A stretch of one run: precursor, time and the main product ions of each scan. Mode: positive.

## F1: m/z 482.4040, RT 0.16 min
peak|Ion m/z|RelativeIntensity
1|482.3999|999
2|283.1739|714
3|133.0872|137
4|465.3676|123
5|283.1944|104
6|89.0596|103
7|195.1257|93
8|257.0025|76
9|283.0419|64
10|422.1189|58
11|257.0198|46
12|89.0664|45
13|225.0382|43
14|221.1432|42
15|465.3954|41
16|301.9979|33
17|71.0878|32
18|258.0016|30
19|463.9701|20
20|225.0552|14

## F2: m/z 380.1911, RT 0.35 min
peak|Ion m/z|RelativeIntensity
1|173.0706|999
2|217.0941|847
3|345.1352|642
4|363.1437|421
5|155.0607|283
6|235.1041|179
7|111.0373|114
8|327.1230|64
9|112.8894|55
10|363.2898|48
11|219.0146|44
12|220.8864|37
13|101.0537|32
14|129.0466|30
15|362.1233|29
16|199.0859|27
17|218.8900|25
18|195.1104|23
19|83.0447|22
20|363.0908|19
21|129.9141|17
22|55.0541|12

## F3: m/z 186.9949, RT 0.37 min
peak|Ion m/z|RelativeIntensity
1|104.9928|999
2|112.8961|663
3|186.9952|254

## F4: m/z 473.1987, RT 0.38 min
peak|Ion m/z|RelativeIntensity
1|292.8755|999
2|112.8960|545
3|136.9395|230
4|308.8486|107
5|316.9197|99
6|218.9432|73
7|276.9001|62
8|234.9174|56
9|374.8767|46
10|210.8729|44
11|413.1707|17
12|390.8531|16
13|300.9460|14
14|437.1626|13
15|194.9004|12

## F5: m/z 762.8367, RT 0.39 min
peak|Ion m/z|RelativeIntensity
1|664.7290|999
2|566.7583|995
3|582.7271|808
4|292.8759|772
5|294.8740|676
6|310.8455|600
7|468.7806|573
8|466.7809|515
9|270.8290|454
10|564.7582|422
11|112.8951|403
12|582.6954|382
13|762.8320|332
14|234.9189|332
15|332.8913|316
16|268.8313|315
17|308.8500|315
18|582.8951|315
19|484.7319|293
20|114.8920|283
21|484.7642|271
22|286.8000|251

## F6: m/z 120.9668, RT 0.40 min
peak|Ion m/z|RelativeIntensity
1|61.0641|999
2|79.9883|681
3|61.0396|380
4|53.0013|74

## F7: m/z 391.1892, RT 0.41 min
peak|Ion m/z|RelativeIntensity
1|292.8749|999
2|391.1853|898
3|112.8962|791
4|136.9395|156
5|149.0230|53
6|226.9875|38
7|308.8463|37
8|210.8702|37
9|373.1952|22
10|373.2690|21
11|293.1036|20
12|218.9438|19
13|331.0594|18
14|293.0486|14
15|331.1045|14
16|234.9127|12

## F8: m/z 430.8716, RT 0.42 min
peak|Ion m/z|RelativeIntensity
1|234.9162|999
2|136.9395|823
3|332.8935|812
4|430.8704|94
5|413.1628|11

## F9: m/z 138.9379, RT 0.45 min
peak|Ion m/z|RelativeIntensity
1|138.9412|999
2|94.9322|403
3|120.9639|84
4|82.0540|69
5|96.0493|37
6|91.0549|36
7|53.0409|28
8|95.0649|25
9|77.0407|22

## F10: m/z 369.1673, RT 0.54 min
peak|Ion m/z|RelativeIntensity
1|369.1654|999
2|105.0697|344
3|351.1833|255
4|114.9003|125
5|334.1898|118
6|271.1574|85
7|315.1909|69
8|309.1316|68
9|252.1672|62
10|164.0571|50
11|352.2479|49
12|239.1340|40
13|122.1004|29
14|112.8955|28
15|332.1689|24
16|119.0852|14

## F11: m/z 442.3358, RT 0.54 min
peak|Ion m/z|RelativeIntensity
1|442.3373|999
2|425.3071|873
3|175.1339|178
4|117.0921|162
5|233.1728|124
6|59.0523|121
7|407.2253|90
8|327.2024|86
9|349.2511|77
10|99.0789|47
11|382.2002|46
12|57.0395|36
13|380.1653|35
14|251.1849|28
15|115.0781|19
16|131.0674|14
17|99.0872|12

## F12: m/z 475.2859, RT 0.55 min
peak|Ion m/z|RelativeIntensity
1|475.2790|999
2|88.1133|266
3|413.1420|79
4|112.9005|75
5|59.0621|62
6|415.1775|43
7|89.1174|38
8|397.1746|38
9|392.9052|37
10|294.9273|32
11|439.1995|30
12|415.1434|29
13|413.1519|29
14|114.8914|25
15|439.1655|20
16|437.1448|20
17|413.1261|19
18|376.9319|18
19|89.1100|18
20|60.0741|15
21|413.1622|10
22|136.9417|8

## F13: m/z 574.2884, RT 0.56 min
peak|Ion m/z|RelativeIntensity
1|574.2857|999
2|515.2169|273
3|514.1823|77
4|557.3889|32
5|104.1084|28
6|556.3118|28
7|572.4565|17
8|133.0870|14
9|288.0816|13
10|513.1757|12
11|348.0924|12
12|459.2870|11
13|89.0580|10
14|347.1003|10
15|184.0715|8
16|86.0993|7
17|287.0757|7
18|162.9481|7
19|391.2243|6
20|119.0890|6

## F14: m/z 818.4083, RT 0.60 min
peak|Ion m/z|RelativeIntensity
1|415.2111|999
2|432.2379|507
3|387.1804|260
4|818.4080|226
5|404.2049|156
6|119.0856|110
7|281.1377|58
8|135.0803|28
9|267.1219|19
10|105.0705|13
11|295.1167|13
12|397.1995|13

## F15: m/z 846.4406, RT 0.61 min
peak|Ion m/z|RelativeIntensity
1|415.2098|999
2|432.2365|418
3|846.4382|157
4|119.0859|131
5|281.1381|101
6|135.0805|46
7|295.1171|28
8|397.1997|28
9|413.8830|16

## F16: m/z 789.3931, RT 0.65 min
peak|Ion m/z|RelativeIntensity
1|453.1667|999
2|789.3994|144
3|455.1724|105
4|437.1975|80
5|454.1591|41
6|416.2312|32
7|375.2003|29
8|415.2013|23
9|375.2668|17
10|416.1973|12

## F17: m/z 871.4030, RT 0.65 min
peak|Ion m/z|RelativeIntensity
1|456.1710|999
2|455.1690|922
3|457.1729|633
4|454.1698|272
5|453.1692|142
6|437.1963|53
7|440.2020|15
8|453.7056|11

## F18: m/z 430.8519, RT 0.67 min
peak|Ion m/z|RelativeIntensity
1|133.0653|999
2|119.0863|565
3|297.1330|526
4|415.2047|348
5|279.1244|304
6|414.1903|164
7|413.1935|137
8|135.0781|120
9|115.0520|115
10|120.0879|103
11|317.1794|96
12|413.1605|82
13|395.1503|80
14|208.9452|58
15|107.0875|56
16|134.0671|47
17|105.0677|46
18|127.0384|46
19|280.1265|45
20|91.0546|39
21|136.0827|31
22|395.2822|27

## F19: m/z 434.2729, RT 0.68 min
peak|Ion m/z|RelativeIntensity
1|417.2168|999
2|119.0856|554
3|120.0888|363
4|135.0801|215
5|136.0835|158
6|283.1430|101
7|121.0920|96
8|282.1411|65
9|137.0856|57
10|416.2141|47
11|107.0857|42
12|281.1364|30
13|399.2073|28
14|108.0891|24
15|147.0649|22
16|129.0545|22
17|297.1228|17
18|69.0350|17
19|296.1194|13
20|133.0638|13
21|130.0577|13
22|148.0680|12

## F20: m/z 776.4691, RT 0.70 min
peak|Ion m/z|RelativeIntensity
1|415.2099|999
2|432.2362|449
3|454.1700|108
4|455.1667|100
5|119.0851|99
6|456.1696|86
7|453.1691|81
8|281.1376|46
9|135.0801|28
10|776.4804|21
11|327.2337|18
12|362.2272|15

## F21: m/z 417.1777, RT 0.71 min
peak|Ion m/z|RelativeIntensity
1|119.0856|999
2|120.0888|661
3|121.0922|164
4|135.0793|97
5|136.0838|62
6|357.1755|41
7|283.1431|34
8|339.1633|28
9|399.2043|27
10|137.0855|25
11|133.0639|23
12|107.0856|22
13|282.1389|22
14|91.0548|19
15|297.1249|18
16|134.0674|17
17|118.0723|13
18|129.0539|13
19|92.0592|11
20|281.1362|11
21|399.1771|10

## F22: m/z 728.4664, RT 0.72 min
peak|Ion m/z|RelativeIntensity
1|415.2105|999
2|432.2369|424
3|119.0857|126
4|281.1376|56
5|135.0805|38
6|728.4656|27
7|416.2133|20
8|417.2174|17
9|397.2003|14
10|295.1169|14

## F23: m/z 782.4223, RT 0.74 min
peak|Ion m/z|RelativeIntensity
1|438.1940|999
2|437.1904|975
3|415.2131|484
4|782.4306|411
5|432.2369|275
6|453.1643|242
7|454.1678|191
8|367.2231|150
9|368.2265|111
10|455.1611|83
11|119.0851|63
12|368.2669|62
13|722.3672|61
14|456.1601|46
15|451.7218|46
16|281.1321|45
17|368.2025|29
18|447.1634|23
19|368.3065|21
20|333.2460|20
21|416.4951|18
22|486.1571|18

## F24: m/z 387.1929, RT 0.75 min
peak|Ion m/z|RelativeIntensity
1|331.1294|999
2|387.1923|888
3|175.0145|395
4|370.1845|347
5|314.1222|194
6|275.0669|112
7|313.1179|55
8|231.0747|53
9|227.0479|35
10|258.0613|32
11|83.0495|28
12|105.0687|20
13|101.0604|17
14|369.1794|16
15|257.0577|14
16|57.0731|12
17|71.0512|11
18|327.2275|11
19|369.0052|10
20|128.0604|10
21|121.0696|10

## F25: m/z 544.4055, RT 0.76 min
peak|Ion m/z|RelativeIntensity
1|544.4014|999
2|527.3724|188
3|119.0838|90
4|415.2521|88
5|221.1357|65
6|438.1960|64
7|130.1587|58
8|133.0890|51
9|135.0804|46
10|184.0716|41
11|89.0652|39
12|484.1479|38
13|130.1081|35
14|527.4106|34
15|329.2090|21
16|415.2009|16
17|415.2720|16
18|107.0845|16
19|157.1600|14
20|88.1098|14
21|129.1071|13
22|196.1309|11

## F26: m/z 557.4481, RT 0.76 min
peak|Ion m/z|RelativeIntensity
1|557.4530|999
2|497.1996|734
3|143.1177|242
4|363.1389|124
5|363.1247|115
6|279.2292|108
7|453.1517|92
8|539.4405|90
9|229.0524|59
10|495.9644|58
11|155.0229|54
12|437.1942|36
13|171.1611|23
14|143.0903|21
15|328.2059|16
16|327.1967|16
17|119.0844|14
18|211.0434|13

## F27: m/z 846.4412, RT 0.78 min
peak|Ion m/z|RelativeIntensity
1|415.2104|999
2|432.2371|307
3|846.4396|118
4|119.0859|99
5|281.1380|72
6|135.0803|29
7|397.1993|17
8|295.1156|16

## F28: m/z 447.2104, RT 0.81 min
peak|Ion m/z|RelativeIntensity
1|447.2042|999
2|430.2305|599
3|429.8969|195
4|353.1856|195
5|391.1426|135
6|165.0305|129
7|119.0866|102
8|120.0876|91
9|241.0656|63
10|134.1069|59
11|430.8898|57
12|273.2213|55
13|297.1212|54
14|319.9240|50
15|387.1972|47
16|429.2269|43
17|149.0976|42
18|98.9845|39
19|150.0968|35
20|133.0992|33
21|136.0837|32
22|296.1643|32

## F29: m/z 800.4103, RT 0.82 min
peak|Ion m/z|RelativeIntensity
1|415.2108|999
2|369.1817|545
3|386.2081|272
4|432.2377|267
5|800.4094|220
6|313.1188|119
7|119.0854|104
8|454.1706|83
9|281.1394|64
10|453.1675|56
11|135.0818|23
12|397.2023|19
13|295.1159|15
14|783.3934|15
15|456.1710|12
16|413.8757|11
17|455.1644|10

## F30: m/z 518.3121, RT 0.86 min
peak|Ion m/z|RelativeIntensity
1|415.2099|999
2|501.2837|677
3|518.3137|594
4|119.0855|441
5|135.0794|109
6|281.1369|90
7|184.0723|87
8|297.1285|57
9|458.1664|39
10|165.0741|37
11|129.0549|33
12|295.1146|26
13|187.1503|24
14|367.2098|20
15|147.0634|20
16|416.2293|15
17|88.1145|13
18|397.1969|13
19|133.0643|13
20|500.1667|11

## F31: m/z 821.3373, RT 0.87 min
peak|Ion m/z|RelativeIntensity
1|453.1661|999
2|437.1929|271
3|407.1804|174
4|407.1368|137
5|423.1535|12

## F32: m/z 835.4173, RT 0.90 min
peak|Ion m/z|RelativeIntensity
1|421.2159|999
2|835.4150|658
3|437.1918|484
4|453.1683|62
5|775.4073|60
6|287.1443|28
7|439.2271|20
8|450.1445|19
9|449.1432|17
10|423.1518|16
11|420.1973|15
12|420.2232|14
13|773.4029|12
14|436.1606|12

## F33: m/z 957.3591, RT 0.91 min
peak|Ion m/z|RelativeIntensity
1|453.1678|999
2|957.3674|240
3|543.1659|131
4|543.3383|39
5|543.2075|34
6|543.3206|18
7|487.0959|18
8|895.3250|15
9|523.2323|11
10|416.2097|10

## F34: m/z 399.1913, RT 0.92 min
peak|Ion m/z|RelativeIntensity
1|343.1291|999
2|399.1912|631
3|287.0680|219
4|227.0450|119
5|119.0842|92
6|283.1090|61
7|338.9667|56
8|175.0153|51
9|299.1623|46
10|199.0717|38
11|83.0491|37
12|342.0476|25
13|129.0681|25
14|235.1462|20
15|381.3135|18
16|55.0569|18
17|256.9641|14
18|57.0723|13
19|231.0856|12
20|83.0608|12
21|382.2372|11
22|257.0513|11

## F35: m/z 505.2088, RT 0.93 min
peak|Ion m/z|RelativeIntensity
1|393.0861|999
2|449.1451|639
3|337.0209|343
4|505.2086|171
5|423.1425|73
6|488.2755|62
7|391.8468|56
8|341.1763|35
9|488.2116|21
10|184.0726|19
11|393.1159|19
12|337.0507|17
13|105.0705|14
14|227.0506|14
15|83.0529|13

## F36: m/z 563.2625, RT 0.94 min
peak|Ion m/z|RelativeIntensity
1|563.2623|999
2|59.0625|86
3|545.3477|26
4|441.1719|18
5|459.1840|16
6|391.1779|15
7|466.4085|12

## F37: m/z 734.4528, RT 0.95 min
peak|Ion m/z|RelativeIntensity
1|230.2458|999
2|734.4457|584
3|437.1932|208
4|438.1909|96
5|301.2156|84
6|399.1976|84
7|184.0736|69
8|366.1352|56
9|674.1850|50
10|397.2020|44
11|616.1807|43
12|319.2161|41
13|365.1226|37
14|416.2119|35
15|399.1833|34
16|436.1566|32
17|716.4440|31
18|674.0989|30
19|163.0746|29
20|320.2230|27
21|286.9420|26
22|119.0876|25

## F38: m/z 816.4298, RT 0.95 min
peak|Ion m/z|RelativeIntensity
1|415.2113|999
2|432.2417|546
3|385.1980|501
4|402.2265|383
5|251.1283|334
6|474.2820|313
7|439.2473|283
8|816.4250|229
9|457.2590|175
10|263.1237|150
11|281.1382|131
12|119.0849|128
13|261.1090|117
14|449.1450|107
15|135.0823|85
16|416.2272|75
17|133.0621|71
18|161.1342|70
19|401.1926|69
20|397.1975|64
21|397.2222|46
22|522.2320|42

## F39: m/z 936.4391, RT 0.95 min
peak|Ion m/z|RelativeIntensity
1|415.2091|999
2|449.1474|425
3|936.4454|351
4|522.2379|326
5|432.2377|269
6|393.0910|118
7|119.0861|74
8|281.1395|68
9|616.1832|45
10|505.2091|41
11|505.2408|41
12|397.1870|27
13|133.0707|16
14|88.1117|13
15|135.0768|11

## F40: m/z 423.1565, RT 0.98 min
peak|Ion m/z|RelativeIntensity
1|423.1552|999
2|350.1027|118
3|406.1613|113
4|363.2284|27
5|293.0319|27
6|175.0147|23
7|349.0950|19
8|345.2035|10
9|294.0309|9
10|405.2595|9
11|176.0142|7
12|316.9571|6
13|238.8583|5
14|232.0856|5

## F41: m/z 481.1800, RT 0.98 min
peak|Ion m/z|RelativeIntensity
1|421.2177|999
2|425.1142|686
3|195.0444|400
4|184.0698|380
5|361.1938|201
6|343.2024|164
7|420.9807|163
8|227.0700|106
9|369.1778|102
10|359.1804|100
11|194.0633|98
12|313.1169|94
13|287.1563|90
14|257.0017|85
15|157.1036|66
16|198.9679|50
17|112.9957|38
18|104.1087|36
19|185.0741|36
20|282.0467|30
21|223.0608|26

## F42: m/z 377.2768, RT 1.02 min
peak|Ion m/z|RelativeIntensity
1|256.9637|999
2|274.9749|306
3|377.2757|172
4|59.0629|53
5|98.9765|36
6|214.9545|36
7|317.0196|35
8|149.0931|27
9|316.9821|26
10|292.9835|20
11|342.2677|19
12|334.9985|19
13|196.9172|15
14|345.1663|13
15|235.1466|12
16|360.2151|12
17|335.0386|11

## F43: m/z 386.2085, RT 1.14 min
peak|Ion m/z|RelativeIntensity
1|313.1195|999
2|386.2080|474
3|369.1818|377
4|215.1425|327
5|219.1377|188
6|159.0792|134
7|173.1302|128
8|281.1756|88
9|201.1273|80
10|187.1097|59
11|57.0731|47
12|131.0852|36
13|119.0868|36
14|257.0571|36
15|159.1156|29
16|323.2172|29
17|145.0970|28
18|200.1188|27
19|133.0651|26
20|157.1000|23
21|221.1616|22
22|351.2221|22

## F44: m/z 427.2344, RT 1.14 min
peak|Ion m/z|RelativeIntensity
1|427.2400|999
2|59.0619|158
3|335.1992|114
4|303.2009|48
5|395.1842|41
6|287.1647|23
7|119.0931|23
8|88.1133|19

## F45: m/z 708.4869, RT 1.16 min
peak|Ion m/z|RelativeIntensity
1|648.3140|999
2|690.4518|764
3|184.0737|459
4|691.3273|458
5|690.4352|382
6|691.4341|306
7|568.3392|277
8|532.2662|268
9|312.2647|205
10|413.1808|177
11|208.1739|168

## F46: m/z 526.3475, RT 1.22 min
peak|Ion m/z|RelativeIntensity
1|526.3419|999
2|467.2718|245
3|337.2736|123
4|385.2751|78
5|327.2018|44
6|343.2760|34
7|287.2538|20
8|104.1085|20
9|133.0936|14
10|502.3313|11
11|496.7598|11
12|476.3242|11
13|423.2335|10
14|184.0782|9
15|95.0886|8
16|240.1003|8
17|86.0940|8
18|468.3050|7
19|203.1418|7
20|385.2961|7
21|67.0556|5
22|119.0823|5

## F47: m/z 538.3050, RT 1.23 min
peak|Ion m/z|RelativeIntensity
1|538.3022|999
2|104.1057|170
3|521.2369|136
4|184.0753|99
5|240.1107|66
6|343.1923|63
7|181.0253|46
8|521.2047|39
9|293.1729|29
10|281.0514|29
11|223.0666|26
12|162.9492|11

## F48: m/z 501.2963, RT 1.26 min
peak|Ion m/z|RelativeIntensity
1|501.2932|999
2|59.0625|223
3|443.1909|56
4|119.0873|29
5|319.1834|24
6|274.2698|11
7|260.9583|11

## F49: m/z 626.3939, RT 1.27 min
peak|Ion m/z|RelativeIntensity
1|568.3403|999
2|184.0731|133
3|626.3963|119
4|550.3252|70
5|566.3021|69
6|591.4729|54
7|104.1068|48
8|266.0692|19
9|510.2853|18
10|573.4528|18
11|609.3479|15
12|447.2111|13
13|221.0056|10

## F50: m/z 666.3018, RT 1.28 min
peak|Ion m/z|RelativeIntensity
1|666.3065|999
2|184.0741|419
3|520.3416|303
4|606.2921|301
5|367.1989|177
6|606.2591|60
7|520.3117|43
8|550.2569|41
9|104.1067|36
10|503.1870|36
11|547.1842|30
12|664.2773|25
13|547.2124|22
14|282.0385|21
15|491.1831|21
16|296.0466|16
17|550.2357|15
18|550.2820|15
19|501.1629|14

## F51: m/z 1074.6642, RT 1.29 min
peak|Ion m/z|RelativeIntensity
1|1074.6510|999
2|1063.6726|113
3|544.3344|65
4|520.3383|57
5|542.3217|37
6|1039.6721|28
7|1061.6600|28
8|1062.6796|18
9|1064.7129|16
10|982.5337|13
11|558.3416|11
12|1071.1740|10
13|526.3242|10
14|1061.6296|10
15|1039.6400|8
16|534.3627|8
17|184.0743|7
18|558.2804|7
19|814.9872|7
20|1064.6577|7
21|802.9852|7
22|725.3997|7

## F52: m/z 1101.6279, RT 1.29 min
peak|Ion m/z|RelativeIntensity
1|1101.6205|999
2|582.2935|129
3|558.2957|118
4|523.2142|20
5|499.2173|13
6|543.3289|10
7|483.2223|7
8|542.3448|6
9|542.3140|5

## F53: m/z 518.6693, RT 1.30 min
peak|Ion m/z|RelativeIntensity
1|184.0750|999
2|459.2514|726
3|415.2146|547
4|501.2681|190
5|303.2096|148
6|104.1065|113
7|86.0975|105
8|313.2856|100
9|502.3281|63
10|455.1781|60
11|421.3597|58
12|104.1161|58
13|125.0001|32

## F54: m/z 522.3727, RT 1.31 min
peak|Ion m/z|RelativeIntensity
1|184.0734|999
2|504.3342|595
3|185.0766|455
4|186.0773|314
5|104.1078|243
6|105.1103|94
7|520.6744|65
8|124.9995|59
9|86.0977|48
10|339.2804|38
11|502.3299|33

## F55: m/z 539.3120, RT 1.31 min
peak|Ion m/z|RelativeIntensity
1|539.3120|999
2|502.3235|123
3|455.1846|78
4|104.1075|67
5|509.7767|60
6|319.1939|42
7|337.2708|35
8|520.3419|26
9|499.2129|20
10|439.1870|19
11|502.2592|18
12|240.0969|18
13|443.2571|17
14|473.1948|17
15|184.0729|13
16|162.9451|10
17|500.7746|10
18|537.5883|9
19|86.0953|7
20|236.9828|7
21|282.0484|7
22|337.2075|6

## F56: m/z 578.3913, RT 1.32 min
peak|Ion m/z|RelativeIntensity
1|520.3382|999
2|184.0728|128
3|578.3902|104
4|502.3288|57
5|451.1618|40
6|104.1074|26
7|561.2721|25

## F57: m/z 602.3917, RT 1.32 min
peak|Ion m/z|RelativeIntensity
1|544.3367|999
2|184.0723|126
3|602.3914|91
4|526.3257|51
5|104.1069|37
6|486.2843|10

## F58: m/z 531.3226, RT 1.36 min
peak|Ion m/z|RelativeIntensity
1|531.3227|999
2|520.3393|814
3|483.2448|272
4|502.3285|232
5|184.0733|140
6|104.1069|108
7|486.2762|73
8|337.2719|40
9|522.3171|34
10|443.2486|25
11|86.0974|24
12|146.9817|18
13|354.1838|16
14|303.2155|15
15|439.2198|13
16|240.0968|13
17|195.0571|12
18|501.7947|12
19|457.2104|10
20|504.2957|10
21|492.7816|10
22|88.1105|10

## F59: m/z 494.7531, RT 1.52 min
peak|Ion m/z|RelativeIntensity
1|184.0722|999
2|104.1050|252
3|300.2892|241
4|476.3114|167
5|477.2998|114
6|125.0033|113
7|476.3557|61
8|364.1756|60
9|309.1154|37
10|258.1105|33
11|86.0969|29

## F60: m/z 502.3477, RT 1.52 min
peak|Ion m/z|RelativeIntensity
1|502.3492|999
2|443.2720|237
3|485.3463|145
4|313.2714|74
5|359.2045|46
6|319.2815|24
7|291.2281|21
8|399.2459|18
9|104.1064|17
10|133.0857|16
11|161.0184|12
12|247.2039|12
13|165.0898|10
14|121.0647|8
15|89.0595|8
16|177.1098|8
17|500.7490|7
18|221.1420|7
19|335.2595|7
20|315.1804|6
21|131.0067|6
22|425.2626|6

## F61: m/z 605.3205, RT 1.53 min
peak|Ion m/z|RelativeIntensity
1|547.3563|999
2|605.3220|701
3|546.3525|136
4|184.0730|126
5|529.3449|54
6|59.0629|51
7|185.0769|28
8|104.1077|27
9|317.1786|26
10|425.1558|24

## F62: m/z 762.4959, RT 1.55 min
peak|Ion m/z|RelativeIntensity
1|762.4916|999
2|726.4324|185
3|534.2868|152
4|515.3103|129
5|184.0718|115
6|104.1071|91
7|496.3368|74
8|518.3162|67
9|744.4395|60
10|485.7767|41
11|478.2609|31
12|478.3305|27
13|478.3121|21
14|519.3131|15
15|515.3367|15
16|536.3346|13
17|760.5112|13
18|475.2115|12
19|667.4540|11
20|518.3461|10
21|510.3791|10
22|496.3614|9

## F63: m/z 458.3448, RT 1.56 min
peak|Ion m/z|RelativeIntensity
1|441.3202|999
2|458.3459|842
3|315.1772|525
4|165.0911|123
5|89.0614|59
6|121.0626|57
7|133.0831|48
8|291.2246|46
9|209.1131|42
10|400.3338|39
11|177.1115|31
12|271.1538|29
13|147.0808|27
14|71.0881|25
15|133.0944|20
16|271.1674|19
17|247.2075|18
18|57.0713|18
19|85.1003|16
20|93.0698|15
21|335.2559|14
22|291.2422|13

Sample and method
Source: Rattus norvegicus
Sample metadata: treatment: ad libitum feeding; genotype: high capacity runner; method: reversed phase LC-QTOF; feeding state: Fed; material: plasma; time: 52 weeks of diet
Study: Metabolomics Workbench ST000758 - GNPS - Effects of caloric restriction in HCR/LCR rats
